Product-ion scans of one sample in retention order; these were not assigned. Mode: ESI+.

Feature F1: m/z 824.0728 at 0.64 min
50-100%: [203.053]
20-50%: [644.010]
5-20%: [205.069, 204.055, 645.009]
0-5%: [425.216]

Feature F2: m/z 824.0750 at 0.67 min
50-100%: [203.053]
20-50%: [644.012]
5-20%: [205.067, 645.019, 204.056]
0-5%: [365.104, 425.218]

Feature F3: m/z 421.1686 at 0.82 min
50-100%: [421.168]
5-20%: [129.018, 185.076, 247.041]

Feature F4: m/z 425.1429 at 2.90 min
50-100%: [425.144]
5-20%: [365.195, 293.101]
0-5%: [281.135, 331.219, 369.161, 159.022]

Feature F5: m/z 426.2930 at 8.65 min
50-100%: [426.293]
20-50%: [365.192]
5-20%: [281.142, 203.060, 366.195]

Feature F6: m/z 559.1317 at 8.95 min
50-100%: [559.132]
5-20%: [223.063, 357.069, 301.060, 224.063, 300.063, 225.061]
0-5%: [287.009, 227.038, 358.069, 356.073, 226.049, 299.065, 355.073]

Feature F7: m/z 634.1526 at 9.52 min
50-100%: [634.150]
5-20%: [358.071, 357.065, 300.066, 224.063]
0-5%: [299.062, 361.028, 223.065, 287.010, 302.061, 362.023, 301.057, 225.051, 373.102]

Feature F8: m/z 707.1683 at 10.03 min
50-100%: [707.170]
5-20%: [357.068, 223.066, 355.070, 356.076, 299.060, 359.029, 361.025, 301.060]
0-5%: [225.054, 300.062, 360.031, 431.091, 358.068]

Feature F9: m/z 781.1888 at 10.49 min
50-100%: [781.188]
20-50%: [355.069]
5-20%: [357.068, 356.071, 299.062, 301.060, 223.063, 361.027, 373.095, 359.028, 285.009, 371.102, 358.070, 360.027]

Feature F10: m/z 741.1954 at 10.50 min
50-100%: [299.061, 359.029]
20-50%: [239.095, 167.056, 415.039, 300.062, 149.045, 355.070]
5-20%: [301.057, 225.041, 360.029, 344.974, 361.030, 285.007]

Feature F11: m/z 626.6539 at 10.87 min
50-100%: [623.033, 624.034]
5-20%: [541.015, 625.037, 477.992, 559.020, 542.009]
0-5%: [478.999, 414.975, 622.028, 623.387, 540.007, 394.975, 415.970]

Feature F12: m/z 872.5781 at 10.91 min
50-100%: [872.578]
5-20%: [87.046, 533.329, 707.445, 870.624, 649.412]
0-5%: [591.371]

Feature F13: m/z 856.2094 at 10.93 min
50-100%: [856.208]
20-50%: [357.068, 355.070, 356.072]
5-20%: [358.070, 299.065, 373.096, 301.059, 361.028, 300.065, 372.102, 223.064, 431.087, 371.107]

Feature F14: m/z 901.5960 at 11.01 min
50-100%: [901.598]
5-20%: [591.374, 533.338]
0-5%: [203.128, 425.219, 899.121, 190.906, 765.498, 475.297, 87.043, 649.415]

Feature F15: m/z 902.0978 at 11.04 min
50-100%: [902.099]
0-5%: [475.289, 649.408, 533.328, 650.427, 899.624, 591.366, 707.470]

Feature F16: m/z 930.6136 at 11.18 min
50-100%: [930.615]
5-20%: [425.217]
0-5%: [475.295, 928.629, 591.374, 533.332, 928.135, 649.396, 307.267, 881.580, 650.404]

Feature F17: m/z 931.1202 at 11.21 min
50-100%: [931.118]
0-5%: [475.287, 928.141, 417.244, 425.204, 765.496, 881.582, 707.458, 533.327, 647.409, 927.305, 824.554, 591.379, 592.373]

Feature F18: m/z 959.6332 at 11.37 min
50-100%: [959.636]
5-20%: [823.538]
0-5%: [417.245, 475.291, 707.454, 881.578, 307.267]

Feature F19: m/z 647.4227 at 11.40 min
50-100%: [647.423]
5-20%: [425.207, 632.424, 632.087, 632.758]

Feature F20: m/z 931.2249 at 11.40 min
50-100%: [929.228, 931.228]
5-20%: [357.066, 356.072, 358.071, 355.074, 425.214, 927.638, 299.063, 372.105, 432.087, 360.034, 359.036, 361.028]

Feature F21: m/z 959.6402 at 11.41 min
50-100%: [959.641]
0-5%: [591.365, 649.411, 707.453, 417.246, 765.501, 957.655, 87.046, 475.292, 533.329]

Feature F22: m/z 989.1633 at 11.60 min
50-100%: [989.160]
5-20%: [765.494, 986.686, 939.626]
0-5%: [986.190, 591.362]

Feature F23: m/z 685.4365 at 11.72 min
50-100%: [685.435]
0-5%: [685.328, 685.539]

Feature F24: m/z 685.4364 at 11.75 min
50-100%: [685.436]

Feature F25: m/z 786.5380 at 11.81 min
50-100%: [124.087]
5-20%: [125.081, 495.267, 122.098, 607.403, 425.221, 105.070, 551.334, 123.093]

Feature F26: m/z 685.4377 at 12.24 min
50-100%: [685.439]
0-5%: [425.215]

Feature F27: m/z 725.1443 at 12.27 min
50-100%: [685.437, 725.145]
20-50%: [686.437]
5-20%: [687.442, 481.310, 709.482, 722.499, 722.670]

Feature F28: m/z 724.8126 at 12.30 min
50-100%: [724.816, 685.438]
20-50%: [686.440]
5-20%: [710.144, 721.660, 425.220, 722.674, 510.333, 709.817, 417.249, 475.290]
0-5%: [452.287]

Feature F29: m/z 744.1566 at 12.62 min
50-100%: [744.155]
5-20%: [452.287, 728.828, 425.218]

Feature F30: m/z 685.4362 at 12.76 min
50-100%: [685.436]
0-5%: [158.965, 226.952]

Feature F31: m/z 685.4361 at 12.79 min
50-100%: [685.435]
0-5%: [285.127]

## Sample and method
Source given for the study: food metagenome
Mass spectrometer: maXis
Extract: ethanol
Material: food and beverage
Method: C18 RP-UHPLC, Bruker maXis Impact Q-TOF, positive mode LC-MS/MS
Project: Global Foodomics dataset 3500
